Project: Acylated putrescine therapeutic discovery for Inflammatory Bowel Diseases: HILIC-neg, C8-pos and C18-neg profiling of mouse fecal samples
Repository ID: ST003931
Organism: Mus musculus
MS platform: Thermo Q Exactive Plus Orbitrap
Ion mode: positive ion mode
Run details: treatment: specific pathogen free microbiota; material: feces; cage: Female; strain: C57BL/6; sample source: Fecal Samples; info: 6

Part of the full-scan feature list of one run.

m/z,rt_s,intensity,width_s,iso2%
846.755,692,3.9e6,4,18
682.650,693,4.9e6,3,13
687.606,693,2.2e6,3,13
872.771,697,1.1e8,4,19
877.726,697,2.2e7,5,21
886.786,697,7.3e6,5,-
288.290,697,3.8e6,333,-
880.717,698,9.9e6,4,22
893.699,698,2.5e6,6,-
708.666,698,2.2e6,4,14
885.673,698,2.0e6,4,26
898.786,702,1.2e8,4,21
903.741,702,2.3e7,5,20
912.801,702,8.0e6,4,23
919.715,702,2.7e6,5,30
848.771,705,2.6e7,3,18
854.729,705,4.0e6,4,7
862.786,705,2.4e6,3,17
853.726,706,6.9e6,4,-
666.619,708,6.9e6,4,12
671.574,708,3.1e6,3,14
369.352,708,4.3e6,4,5
874.787,711,6.0e7,4,20
879.742,711,1.6e7,5,19
888.801,711,4.8e6,4,22
692.635,714,9.1e6,4,13
697.590,714,4.2e6,3,14
395.367,714,3.3e6,4,-
824.771,714,2.8e6,4,-
900.802,716,6.1e7,4,21
905.757,716,1.5e7,5,21
914.817,716,4.8e6,4,22
409.383,717,5.6e6,5,5
706.650,717,5.4e6,5,-
711.605,717,2.2e6,5,17
680.635,719,9.8e6,5,14
850.787,719,7.7e6,4,-
383.367,719,6.0e6,5,4
855.742,719,2.2e6,4,-
685.590,719,4.4e6,5,-
686.593,720,2.3e6,5,-
926.818,720,3.6e6,4,23
876.803,724,2.1e7,4,20
881.758,725,7.8e6,5,20
369.352,726,3.8e6,4,5
668.635,726,2.6e6,3,12
725.621,728,2.2e6,3,17
720.666,729,4.0e6,4,16
423.399,729,3.6e6,4,5
694.650,730,2.3e7,5,-
902.818,730,2.0e7,5,19
397.383,730,1.5e7,5,5
907.773,730,5.6e6,5,22
708.666,730,3.6e6,7,-
696.657,731,3.3e6,5,-
699.605,731,9.3e6,6,13
682.650,731,2.4e6,5,14
928.834,735,2.8e6,4,24
383.367,737,2.6e6,5,5
878.818,739,2.1e6,5,20
696.666,743,5.9e6,5,-
701.621,743,4.6e6,5,14
904.834,746,3.5e6,4,-
397.383,750,5.8e6,5,5
360.324,794,3.0e6,121,-
236.072,795,1.2e7,122,-
242.212,811,5.8e6,198,-
